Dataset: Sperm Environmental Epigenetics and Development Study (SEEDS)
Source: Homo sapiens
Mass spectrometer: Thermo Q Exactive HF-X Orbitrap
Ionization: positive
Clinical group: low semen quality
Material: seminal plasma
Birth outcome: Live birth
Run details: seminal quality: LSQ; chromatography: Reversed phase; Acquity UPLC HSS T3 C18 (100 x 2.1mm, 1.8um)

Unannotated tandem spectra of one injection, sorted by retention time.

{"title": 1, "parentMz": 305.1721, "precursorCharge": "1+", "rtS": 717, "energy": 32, "mzs": [51.940, 67.935, 201.866, 202.874, 203.880, 216.890, 218.868, 219.874, 220.884, 234.899, 273.149, 276.852, 290.962, 305.168], "intensities": [3, 4, 5, 11, 3, 2, 17, 5, 18, 2, 2, 3, 4, 100]}

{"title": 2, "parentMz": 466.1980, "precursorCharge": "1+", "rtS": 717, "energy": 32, "mzs": [58.582, 61.254, 104.428, 142.201, 261.597, 343.134, 406.178, 466.194], "intensities": [8, 9, 9, 9, 9, 12, 31, 100]}

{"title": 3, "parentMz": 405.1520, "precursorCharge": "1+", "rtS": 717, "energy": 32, "mzs": [90.034, 132.969, 229.127, 373.164, 391.170, 405.154], "intensities": [17, 18, 17, 38, 50, 100]}

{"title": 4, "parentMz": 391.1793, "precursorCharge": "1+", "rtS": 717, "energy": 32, "mzs": [71.086, 118.969, 149.024, 165.022, 167.035, 183.034, 239.058, 265.073, 277.096, 303.162, 355.157, 359.181, 373.165], "intensities": [10, 5, 100, 7, 14, 10, 7, 11, 9, 11, 9, 5, 41]}

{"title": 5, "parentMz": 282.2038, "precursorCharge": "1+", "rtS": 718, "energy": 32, "mzs": [250.178, 282.204], "intensities": [100, 61]}

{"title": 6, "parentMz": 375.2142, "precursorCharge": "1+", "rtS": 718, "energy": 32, "mzs": [357.204, 375.215], "intensities": [5, 100]}

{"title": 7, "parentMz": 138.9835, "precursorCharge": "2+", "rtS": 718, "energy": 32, "mzs": [54.660, 77.224, 95.008], "intensities": [92, 100, 89]}

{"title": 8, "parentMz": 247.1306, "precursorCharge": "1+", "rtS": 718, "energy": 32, "mzs": [84.959, 158.927, 171.006, 183.912, 184.913, 189.016, 200.947, 201.015, 203.032, 218.955, 219.027, 232.929, 233.043, 247.129], "intensities": [18, 20, 17, 13, 25, 19, 12, 17, 11, 11, 31, 28, 39, 100]}

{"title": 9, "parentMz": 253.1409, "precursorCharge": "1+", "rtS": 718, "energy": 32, "mzs": [83.106, 84.960, 98.985, 155.085, 160.034, 163.007, 169.102, 175.007, 183.118, 206.923, 221.153, 238.945, 253.140], "intensities": [14, 96, 29, 16, 14, 31, 15, 27, 27, 25, 27, 55, 100]}

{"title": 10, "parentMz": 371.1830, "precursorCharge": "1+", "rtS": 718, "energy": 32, "mzs": [89.092, 217.745, 304.940, 322.954, 353.170, 357.176, 371.181], "intensities": [3, 4, 5, 4, 6, 5, 100]}

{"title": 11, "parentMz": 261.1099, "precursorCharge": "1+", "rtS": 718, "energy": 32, "mzs": [84.960, 131.087, 135.013, 153.024, 168.925, 185.930, 186.935, 201.045, 203.105, 203.942, 214.959, 232.880, 232.971, 247.053], "intensities": [72, 26, 100, 67, 31, 31, 33, 60, 49, 27, 82, 25, 39, 41]}

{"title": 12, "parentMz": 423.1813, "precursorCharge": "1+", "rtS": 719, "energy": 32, "mzs": [165.023, 183.034, 221.047, 239.056, 247.107, 303.163, 321.176, 341.209, 347.186, 355.160, 373.169, 391.180, 409.190], "intensities": [3, 4, 3, 3, 3, 10, 8, 41, 3, 8, 25, 100, 25]}

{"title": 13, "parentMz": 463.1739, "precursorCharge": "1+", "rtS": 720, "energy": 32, "mzs": [62.982, 302.798, 341.209, 359.221, 363.190, 365.206, 381.201, 445.159, 463.173], "intensities": [2, 2, 4, 10, 9, 3, 25, 7, 100]}

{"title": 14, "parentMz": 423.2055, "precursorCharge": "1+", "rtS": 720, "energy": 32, "mzs": [165.022, 183.033, 221.047, 239.062, 247.106, 303.163, 321.177, 341.209, 347.189, 355.159, 373.168, 391.179, 409.190, 423.203], "intensities": [3, 4, 4, 3, 3, 11, 8, 35, 3, 7, 28, 100, 25, 6]}

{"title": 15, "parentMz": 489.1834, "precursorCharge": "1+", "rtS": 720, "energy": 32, "mzs": [74.917, 208.769, 357.173, 359.186, 375.184, 377.199, 393.197, 439.150, 457.160], "intensities": [3, 3, 33, 6, 100, 7, 10, 8, 22]}

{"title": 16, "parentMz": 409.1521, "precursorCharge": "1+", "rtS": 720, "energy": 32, "mzs": [131.001, 140.984, 167.001, 174.990, 185.013, 203.022, 237.043, 263.056, 265.074, 303.166, 319.122, 373.167, 377.202, 391.165], "intensities": [12, 8, 8, 9, 22, 15, 8, 9, 11, 9, 18, 25, 8, 100]}

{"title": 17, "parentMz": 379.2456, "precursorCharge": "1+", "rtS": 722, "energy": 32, "mzs": [85.918, 347.167, 361.169, 361.241, 377.191, 379.250], "intensities": [2, 2, 7, 7, 3, 100]}

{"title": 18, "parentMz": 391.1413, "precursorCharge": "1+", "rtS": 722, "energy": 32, "mzs": [56.965, 149.024, 165.024, 167.035, 183.033, 221.050, 239.061, 277.098, 303.164, 321.173, 347.185, 355.158, 373.168, 377.191], "intensities": [8, 100, 8, 13, 11, 8, 16, 10, 27, 28, 8, 27, 75, 13]}

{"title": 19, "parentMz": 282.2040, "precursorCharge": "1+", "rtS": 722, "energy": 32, "mzs": [250.178, 282.204], "intensities": [100, 61]}

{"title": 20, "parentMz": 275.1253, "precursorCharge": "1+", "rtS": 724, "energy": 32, "mzs": [84.960, 139.073, 158.962, 173.175, 188.877, 190.899, 220.880, 229.075, 246.851, 257.114, 260.901, 261.101, 275.123], "intensities": [4, 1, 1, 1, 1, 1, 1, 2, 1, 1, 3, 1, 100]}

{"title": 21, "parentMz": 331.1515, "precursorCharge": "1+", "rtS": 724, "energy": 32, "mzs": [98.984, 171.138, 218.864, 252.905, 313.181], "intensities": [34, 20, 22, 22, 100]}

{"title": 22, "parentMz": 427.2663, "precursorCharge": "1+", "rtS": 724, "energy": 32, "mzs": [162.023, 394.849, 427.268], "intensities": [2, 2, 100]}

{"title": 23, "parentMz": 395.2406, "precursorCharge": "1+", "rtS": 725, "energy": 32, "mzs": [54.967, 134.860, 155.921, 395.244], "intensities": [3, 3, 3, 100]}

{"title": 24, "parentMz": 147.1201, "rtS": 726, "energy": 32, "mzs": [56.942, 72.937, 88.040, 91.054, 96.937, 102.948, 104.964, 105.072, 116.964, 119.086, 132.958, 132.979], "intensities": [58, 70, 35, 37, 26, 29, 43, 84, 42, 80, 100, 28]}

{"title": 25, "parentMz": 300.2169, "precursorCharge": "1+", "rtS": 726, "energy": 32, "mzs": [84.960, 141.092, 148.880, 167.106, 175.046, 193.054, 209.960, 211.133, 254.844, 255.861, 272.855, 285.863, 286.048, 300.219], "intensities": [43, 90, 17, 17, 31, 19, 17, 56, 29, 63, 28, 55, 19, 100]}

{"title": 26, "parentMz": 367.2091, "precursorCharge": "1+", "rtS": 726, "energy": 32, "mzs": [60.071, 80.948, 133.434, 367.210], "intensities": [15, 37, 14, 100]}

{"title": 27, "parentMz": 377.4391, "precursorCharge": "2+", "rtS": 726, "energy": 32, "mzs": [68.344, 76.249, 80.231, 82.716, 94.301, 94.313, 137.549, 300.761, 349.411, 358.915, 359.221, 516.712, 569.634], "intensities": [40, 41, 33, 34, 62, 50, 39, 35, 68, 41, 100, 40, 41]}

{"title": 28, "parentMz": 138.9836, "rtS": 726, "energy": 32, "mzs": [105.262], "intensities": [100]}

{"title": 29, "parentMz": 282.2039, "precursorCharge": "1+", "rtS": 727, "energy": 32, "mzs": [250.178, 282.205], "intensities": [100, 64]}

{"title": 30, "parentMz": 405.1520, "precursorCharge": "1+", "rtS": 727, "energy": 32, "mzs": [80.948, 199.020, 201.037, 229.121, 249.056, 249.145, 307.126, 325.138, 373.147, 387.136, 391.159, 405.150], "intensities": [4, 4, 11, 30, 5, 4, 4, 6, 11, 17, 16, 100]}

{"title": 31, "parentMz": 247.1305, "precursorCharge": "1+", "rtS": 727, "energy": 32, "mzs": [84.960, 158.928, 171.006, 183.912, 184.912, 189.016, 201.016, 203.032, 218.955, 219.027, 219.092, 232.929, 233.043, 247.129], "intensities": [15, 14, 11, 9, 15, 15, 9, 10, 11, 33, 11, 24, 28, 100]}

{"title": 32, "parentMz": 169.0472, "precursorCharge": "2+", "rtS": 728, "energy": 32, "mzs": [60.938, 76.933, 77.941, 90.949, 93.936, 94.944, 106.944, 108.959, 118.956, 122.939, 124.954, 134.939, 136.954, 154.965], "intensities": [6, 15, 6, 20, 30, 9, 89, 100, 7, 11, 4, 9, 18, 14]}

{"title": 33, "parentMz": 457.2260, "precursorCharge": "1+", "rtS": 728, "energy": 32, "mzs": [121.063, 123.042, 137.034, 137.058, 148.808, 301.220, 381.205, 385.188, 399.211], "intensities": [32, 57, 16, 59, 19, 30, 34, 16, 100]}

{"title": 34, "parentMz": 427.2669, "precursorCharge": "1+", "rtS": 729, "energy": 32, "mzs": [50.906, 100.953, 118.973, 203.021, 251.099, 395.177, 427.267], "intensities": [1, 1, 1, 1, 1, 2, 100]}

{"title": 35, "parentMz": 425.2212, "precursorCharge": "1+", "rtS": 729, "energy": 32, "mzs": [223.064, 241.076, 285.100, 303.161, 305.183, 357.176, 375.185, 393.195, 393.317, 411.204, 425.222], "intensities": [3, 4, 2, 3, 7, 9, 32, 100, 3, 33, 9]}

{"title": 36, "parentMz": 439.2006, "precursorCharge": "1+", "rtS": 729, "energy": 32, "mzs": [99.109, 375.190, 393.193, 411.203], "intensities": [14, 29, 100, 23]}

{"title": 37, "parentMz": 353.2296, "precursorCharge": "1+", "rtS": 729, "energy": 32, "mzs": [139.476, 141.646, 266.983, 317.213], "intensities": [77, 69, 75, 100]}

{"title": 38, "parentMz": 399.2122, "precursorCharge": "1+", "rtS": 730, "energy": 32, "mzs": [315.783, 381.199, 381.296, 399.212], "intensities": [6, 49, 9, 100]}

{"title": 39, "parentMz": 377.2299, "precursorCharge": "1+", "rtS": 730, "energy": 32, "mzs": [98.988, 359.210, 377.226], "intensities": [1, 3, 100]}

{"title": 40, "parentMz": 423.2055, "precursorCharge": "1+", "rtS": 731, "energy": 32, "mzs": [165.022, 183.033, 211.027, 221.047, 239.058, 247.110, 265.066, 283.077, 303.164, 321.176, 355.158, 373.169, 391.179, 409.190], "intensities": [7, 9, 4, 6, 8, 4, 10, 6, 16, 11, 10, 46, 100, 34]}

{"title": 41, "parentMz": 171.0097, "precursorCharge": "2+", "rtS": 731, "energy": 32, "mzs": [55.018, 72.044, 89.071, 95.934, 108.941, 110.957, 128.062, 128.986, 129.070, 143.086, 153.070, 156.093, 156.962, 157.018], "intensities": [7, 15, 24, 12, 40, 51, 26, 7, 76, 89, 16, 9, 10, 100]}

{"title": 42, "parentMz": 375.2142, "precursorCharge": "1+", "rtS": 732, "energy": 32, "mzs": [357.204, 375.214], "intensities": [4, 100]}

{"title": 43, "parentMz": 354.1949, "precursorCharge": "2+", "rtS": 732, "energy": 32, "mzs": [67.054, 81.070, 93.070, 263.200, 299.197, 303.163, 304.166, 321.173, 329.178, 347.191, 354.193, 373.169, 374.173, 391.178], "intensities": [10, 14, 11, 23, 11, 100, 10, 55, 11, 19, 11, 82, 12, 62]}

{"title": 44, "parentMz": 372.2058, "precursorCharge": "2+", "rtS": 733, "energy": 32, "mzs": [263.203, 299.203, 303.162, 317.208, 321.175, 347.185, 354.195, 354.698, 355.162, 358.193, 372.202, 374.172, 391.178, 409.189], "intensities": [30, 17, 71, 12, 49, 19, 58, 16, 10, 13, 19, 13, 100, 13]}

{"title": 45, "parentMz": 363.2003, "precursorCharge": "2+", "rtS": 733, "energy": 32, "mzs": [67.054, 161.133, 245.190, 263.200, 299.202, 303.164, 304.168, 317.211, 321.174, 347.193, 354.195, 373.168, 374.174, 391.179], "intensities": [13, 13, 13, 31, 17, 100, 17, 13, 67, 26, 27, 86, 15, 77]}

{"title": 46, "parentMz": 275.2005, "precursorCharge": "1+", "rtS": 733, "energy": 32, "mzs": [91.054, 105.070, 117.070, 119.086, 131.086, 145.101, 147.117, 159.118, 187.113, 215.180, 229.197, 239.180, 257.190, 275.203], "intensities": [7, 10, 8, 7, 13, 10, 6, 7, 7, 12, 6, 9, 19, 100]}

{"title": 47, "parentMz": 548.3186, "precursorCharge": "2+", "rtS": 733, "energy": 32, "mzs": [263.201, 281.191, 299.201, 303.164, 317.211, 321.172, 354.195, 354.697, 373.169, 391.179, 409.193, 707.372, 725.387, 743.400], "intensities": [14, 15, 30, 50, 21, 31, 100, 27, 66, 89, 15, 18, 31, 19]}

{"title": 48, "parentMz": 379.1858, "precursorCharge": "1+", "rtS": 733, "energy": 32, "mzs": [81.070, 135.004, 161.018, 199.035, 201.051, 269.113, 271.129, 291.098, 295.130, 339.196, 359.176, 361.175, 377.191, 379.183], "intensities": [3, 4, 4, 4, 4, 11, 4, 3, 4, 3, 5, 100, 36, 96]}

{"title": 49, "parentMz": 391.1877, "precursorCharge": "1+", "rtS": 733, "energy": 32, "mzs": [165.022, 181.016, 183.032, 185.012, 193.017, 221.047, 239.060, 247.111, 265.069, 303.163, 321.176, 355.160, 373.169, 377.190], "intensities": [22, 12, 16, 19, 13, 19, 11, 13, 36, 37, 16, 21, 100, 14]}

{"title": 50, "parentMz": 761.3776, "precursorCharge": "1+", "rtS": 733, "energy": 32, "mzs": [131.000, 185.011, 203.021, 209.010, 265.074, 319.121, 321.135, 371.133, 373.133, 389.139, 390.141, 391.142, 409.152, 725.366], "intensities": [8, 34, 13, 7, 21, 11, 13, 6, 10, 11, 11, 100, 30, 6]}

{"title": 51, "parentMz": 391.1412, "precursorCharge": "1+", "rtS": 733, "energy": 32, "mzs": [165.022, 183.032, 185.012, 221.047, 239.058, 247.109, 265.067, 283.079, 303.164, 321.176, 329.213, 355.158, 373.169, 377.193], "intensities": [23, 17, 17, 15, 13, 11, 28, 11, 31, 20, 9, 19, 100, 12]}

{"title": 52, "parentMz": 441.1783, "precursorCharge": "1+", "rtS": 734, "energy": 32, "mzs": [131.000, 140.984, 182.995, 185.011, 203.021, 209.010, 233.086, 237.042, 265.074, 319.125, 321.136, 373.138, 391.142, 409.153], "intensities": [17, 6, 6, 52, 28, 12, 6, 6, 32, 12, 17, 6, 100, 23]}

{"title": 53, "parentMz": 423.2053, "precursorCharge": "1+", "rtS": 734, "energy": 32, "mzs": [165.023, 183.034, 193.018, 221.047, 239.060, 247.111, 265.067, 283.085, 303.163, 321.176, 355.159, 373.168, 391.179, 409.190], "intensities": [9, 6, 3, 8, 4, 5, 10, 4, 17, 8, 11, 49, 100, 35]}

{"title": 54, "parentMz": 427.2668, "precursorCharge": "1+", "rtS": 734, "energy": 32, "mzs": [377.164, 395.173, 413.187, 427.267], "intensities": [1, 2, 1, 100]}

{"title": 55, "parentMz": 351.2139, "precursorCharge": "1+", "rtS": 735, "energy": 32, "mzs": [202.874, 218.868, 219.877, 220.885, 258.861, 304.943, 315.163, 318.918, 322.955, 336.939, 351.215], "intensities": [11, 15, 2, 11, 3, 9, 3, 2, 15, 3, 100]}

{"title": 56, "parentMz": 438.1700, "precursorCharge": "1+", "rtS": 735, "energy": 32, "mzs": [101.047, 370.128, 374.170, 388.145, 392.181, 406.149], "intensities": [18, 27, 26, 100, 74, 32]}

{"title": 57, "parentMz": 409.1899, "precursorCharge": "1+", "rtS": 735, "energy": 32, "mzs": [131.001, 183.033, 185.011, 203.023, 211.026, 265.074, 319.120, 321.151, 347.132, 355.160, 373.171, 377.215, 391.173, 409.187], "intensities": [21, 16, 50, 29, 12, 29, 16, 11, 24, 15, 43, 13, 100, 50]}

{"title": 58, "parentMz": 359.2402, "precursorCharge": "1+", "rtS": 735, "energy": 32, "mzs": [120.102, 183.174, 240.232], "intensities": [3, 3, 100]}

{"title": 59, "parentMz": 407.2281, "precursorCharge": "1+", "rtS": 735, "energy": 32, "mzs": [357.191, 371.130, 375.198, 389.146, 393.201], "intensities": [50, 31, 100, 70, 30]}

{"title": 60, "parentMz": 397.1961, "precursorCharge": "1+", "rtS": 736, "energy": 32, "mzs": [55.008, 79.952, 100.940, 171.040, 212.001, 279.100, 297.111, 321.256, 339.195, 357.204, 361.177, 379.186, 397.195], "intensities": [4, 4, 4, 4, 4, 4, 5, 4, 4, 4, 16, 100, 86]}

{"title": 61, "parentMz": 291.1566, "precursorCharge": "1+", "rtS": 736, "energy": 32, "mzs": [84.959, 137.057, 149.022, 176.081, 202.874, 208.882, 218.867, 219.874, 220.884, 245.190, 247.205, 261.890, 276.944, 291.155], "intensities": [1, 2, 2, 30, 1, 2, 7, 1, 3, 1, 1, 1, 2, 100]}

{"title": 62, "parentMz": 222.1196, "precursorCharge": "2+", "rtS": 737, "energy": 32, "mzs": [84.960, 164.010, 207.033, 225.043, 227.024], "intensities": [5, 2, 8, 100, 9]}

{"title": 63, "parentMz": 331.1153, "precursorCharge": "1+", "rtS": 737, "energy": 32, "mzs": [67.940, 98.984, 161.096, 201.073, 219.088, 295.167, 296.954, 313.182], "intensities": [16, 42, 16, 14, 17, 21, 17, 100]}

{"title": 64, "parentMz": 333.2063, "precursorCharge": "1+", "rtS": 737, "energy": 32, "mzs": [119.086, 131.085, 143.086, 145.102, 157.101, 161.096, 171.117, 245.192, 255.179, 269.191, 273.185, 287.200, 297.184, 315.196], "intensities": [16, 20, 17, 17, 20, 18, 20, 31, 21, 27, 83, 32, 43, 100]}

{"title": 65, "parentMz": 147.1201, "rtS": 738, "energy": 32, "mzs": [56.943, 61.951, 72.938, 84.959, 90.948, 91.055, 99.092, 102.948, 104.964, 105.059, 105.072, 119.086, 132.959], "intensities": [29, 16, 46, 18, 38, 37, 23, 45, 30, 19, 100, 51, 86]}

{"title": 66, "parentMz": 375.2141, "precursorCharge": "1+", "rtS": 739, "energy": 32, "mzs": [80.948, 89.996, 302.779, 313.238, 357.209], "intensities": [26, 25, 25, 81, 100]}

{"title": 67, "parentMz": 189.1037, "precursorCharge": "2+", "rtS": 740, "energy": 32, "mzs": [56.966, 84.960, 92.903, 104.949, 119.087, 124.929, 142.940, 147.027, 156.956, 161.098, 173.011, 173.090, 174.968, 175.000], "intensities": [6, 50, 8, 10, 6, 100, 76, 6, 7, 10, 6, 8, 7, 6]}

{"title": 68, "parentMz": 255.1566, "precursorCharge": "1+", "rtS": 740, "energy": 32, "mzs": [84.960, 98.985, 139.073, 195.000, 196.919, 208.977, 213.010, 222.995, 223.065, 225.044, 227.026, 240.939, 241.037, 255.158], "intensities": [17, 8, 5, 4, 4, 5, 6, 6, 3, 3, 4, 5, 6, 100]}

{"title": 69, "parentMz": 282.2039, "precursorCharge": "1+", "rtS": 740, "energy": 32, "mzs": [250.178, 250.239, 253.881, 282.206], "intensities": [100, 3, 3, 69]}

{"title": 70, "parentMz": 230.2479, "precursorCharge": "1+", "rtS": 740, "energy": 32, "mzs": [57.070, 84.959, 187.008, 202.961, 205.938, 212.239, 217.031, 219.871, 230.248], "intensities": [5, 9, 2, 3, 4, 4, 3, 3, 100]}

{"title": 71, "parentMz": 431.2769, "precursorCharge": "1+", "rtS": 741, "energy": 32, "mzs": [80.948, 98.984, 139.016, 206.886, 208.894, 212.943, 248.923, 339.386, 369.164, 387.181, 391.018, 413.170, 431.279], "intensities": [1, 2, 1, 1, 2, 1, 2, 1, 3, 4, 1, 2, 100]}

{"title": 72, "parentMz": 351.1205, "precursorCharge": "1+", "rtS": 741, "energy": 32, "mzs": [139.016, 196.973, 198.972, 202.875, 215.024, 218.869, 220.884, 272.982, 273.185, 274.979, 304.943, 315.197, 322.957, 333.206], "intensities": [36, 9, 7, 7, 7, 8, 6, 49, 4, 100, 7, 4, 8, 6]}

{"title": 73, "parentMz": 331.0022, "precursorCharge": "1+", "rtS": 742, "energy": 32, "mzs": [98.984, 100.989, 174.992, 176.989, 252.997], "intensities": [100, 3, 8, 18, 3]}

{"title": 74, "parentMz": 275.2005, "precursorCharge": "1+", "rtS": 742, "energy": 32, "mzs": [81.070, 91.054, 95.086, 105.070, 119.086, 133.101, 145.101, 147.117, 159.119, 161.134, 191.107, 229.195, 257.190, 275.205], "intensities": [8, 8, 8, 17, 15, 8, 15, 11, 8, 8, 50, 8, 12, 100]}

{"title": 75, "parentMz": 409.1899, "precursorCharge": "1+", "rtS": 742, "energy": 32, "mzs": [329.182, 347.190, 359.206, 365.202, 373.148, 377.215, 379.216, 391.159, 395.224, 409.185], "intensities": [3, 100, 3, 16, 8, 4, 2, 12, 2, 13]}

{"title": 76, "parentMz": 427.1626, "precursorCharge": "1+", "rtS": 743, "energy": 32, "mzs": [170.914, 170.997, 174.990, 189.007, 206.892, 228.912, 246.923, 323.121, 347.193, 365.161, 377.182, 395.185, 409.166, 413.198], "intensities": [12, 12, 22, 23, 15, 16, 14, 13, 20, 100, 14, 45, 16, 18]}

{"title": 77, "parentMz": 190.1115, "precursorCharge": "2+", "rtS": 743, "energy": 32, "mzs": [84.960, 90.949, 125.928, 125.962, 126.927, 142.942, 143.939, 143.972, 144.937, 158.013, 161.983, 174.099, 175.993, 176.022], "intensities": [100, 11, 13, 32, 18, 11, 21, 58, 18, 53, 29, 13, 17, 35]}

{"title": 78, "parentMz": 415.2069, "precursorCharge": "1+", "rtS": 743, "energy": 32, "mzs": [174.862, 176.962, 192.870, 194.971, 214.938, 232.947, 250.911, 252.909, 268.923, 331.223, 353.206, 397.180, 401.165, 415.203], "intensities": [6, 7, 6, 4, 5, 7, 4, 4, 5, 11, 47, 12, 6, 100]}

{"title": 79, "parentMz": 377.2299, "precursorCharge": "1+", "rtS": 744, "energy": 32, "mzs": [359.219, 377.230], "intensities": [3, 100]}

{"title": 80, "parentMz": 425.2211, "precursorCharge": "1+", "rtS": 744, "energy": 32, "mzs": [223.062, 241.075, 243.091, 249.084, 267.091, 285.101, 305.183, 331.156, 349.166, 357.174, 375.185, 393.195, 411.206, 425.224], "intensities": [5, 5, 2, 3, 8, 5, 9, 9, 3, 11, 40, 100, 37, 3]}

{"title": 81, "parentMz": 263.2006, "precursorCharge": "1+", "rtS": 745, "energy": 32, "mzs": [79.054, 81.070, 93.070, 95.086, 105.070, 107.086, 119.086, 121.101, 133.101, 135.117, 147.117, 161.132, 245.189, 263.198], "intensities": [17, 21, 44, 16, 21, 19, 26, 18, 28, 16, 26, 21, 22, 100]}

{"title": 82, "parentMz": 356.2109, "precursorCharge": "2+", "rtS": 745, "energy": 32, "mzs": [67.054, 81.070, 95.086, 109.101, 123.118, 265.215, 301.217, 305.180, 319.227, 323.188, 375.184, 376.188, 393.195, 394.195], "intensities": [14, 18, 14, 8, 7, 16, 15, 27, 14, 8, 99, 16, 100, 13]}

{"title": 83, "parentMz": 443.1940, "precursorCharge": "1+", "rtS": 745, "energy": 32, "mzs": [170.996, 174.990, 179.036, 185.012, 189.007, 203.022, 223.063, 321.135, 347.150, 349.130, 375.146, 393.157, 397.186, 411.169], "intensities": [6, 5, 5, 10, 7, 4, 7, 17, 4, 16, 22, 100, 5, 32]}

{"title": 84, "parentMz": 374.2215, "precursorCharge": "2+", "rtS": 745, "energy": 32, "mzs": [81.069, 95.086, 265.218, 301.217, 305.180, 319.227, 356.211, 357.171, 360.209, 374.225, 392.156, 393.195, 394.199, 411.206], "intensities": [9, 11, 15, 16, 12, 12, 21, 9, 10, 18, 8, 100, 13, 21]}

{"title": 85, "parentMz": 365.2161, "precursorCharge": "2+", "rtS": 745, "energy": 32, "mzs": [67.055, 81.070, 95.086, 265.217, 301.214, 305.179, 319.229, 333.250, 336.930, 356.210, 375.184, 376.190, 393.194, 394.199], "intensities": [10, 16, 14, 16, 23, 20, 17, 13, 19, 23, 81, 14, 100, 16]}

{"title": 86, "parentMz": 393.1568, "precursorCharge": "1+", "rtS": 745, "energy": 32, "mzs": [223.063, 225.082, 241.075, 249.081, 267.091, 285.102, 303.165, 305.185, 321.134, 323.197, 331.164, 357.174, 375.184, 379.203], "intensities": [12, 5, 11, 10, 21, 9, 7, 23, 7, 5, 6, 26, 100, 8]}

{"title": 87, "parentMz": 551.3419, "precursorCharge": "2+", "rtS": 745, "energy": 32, "mzs": [95.086, 265.215, 301.216, 305.180, 319.228, 356.211, 356.713, 375.183, 393.194, 394.199, 411.206, 711.412, 729.417, 747.428], "intensities": [12, 16, 32, 15, 18, 67, 24, 64, 100, 16, 16, 14, 19, 12]}

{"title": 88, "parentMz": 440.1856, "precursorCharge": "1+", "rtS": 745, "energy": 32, "mzs": [276.049, 294.059, 306.172, 318.127, 320.142, 346.137, 372.146, 375.177, 376.187, 390.160, 393.194, 394.199, 408.170, 412.203], "intensities": [9, 8, 8, 25, 68, 23, 36, 8, 39, 100, 14, 92, 60, 33]}

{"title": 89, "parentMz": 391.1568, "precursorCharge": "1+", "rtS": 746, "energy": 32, "mzs": [72.937, 149.024, 167.034, 277.098, 279.068, 317.119, 329.210, 335.130, 341.194, 347.220, 355.133, 359.207, 373.136, 377.219], "intensities": [11, 100, 14, 13, 16, 13, 8, 30, 10, 11, 13, 71, 97, 71]}

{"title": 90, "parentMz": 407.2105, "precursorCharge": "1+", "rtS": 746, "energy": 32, "mzs": [241.077, 243.089, 277.074, 295.085, 303.161, 305.182, 323.188, 357.174, 375.185, 375.298, 376.261, 390.160, 393.195, 407.211], "intensities": [5, 4, 4, 4, 3, 17, 5, 12, 100, 3, 10, 3, 96, 15]}

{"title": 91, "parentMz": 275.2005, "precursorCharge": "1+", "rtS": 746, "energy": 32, "mzs": [81.070, 84.960, 91.055, 105.070, 119.086, 131.086, 133.101, 145.101, 147.118, 159.117, 161.132, 173.135, 177.128, 257.190], "intensities": [23, 24, 23, 53, 54, 33, 39, 31, 40, 40, 33, 22, 100, 51]}
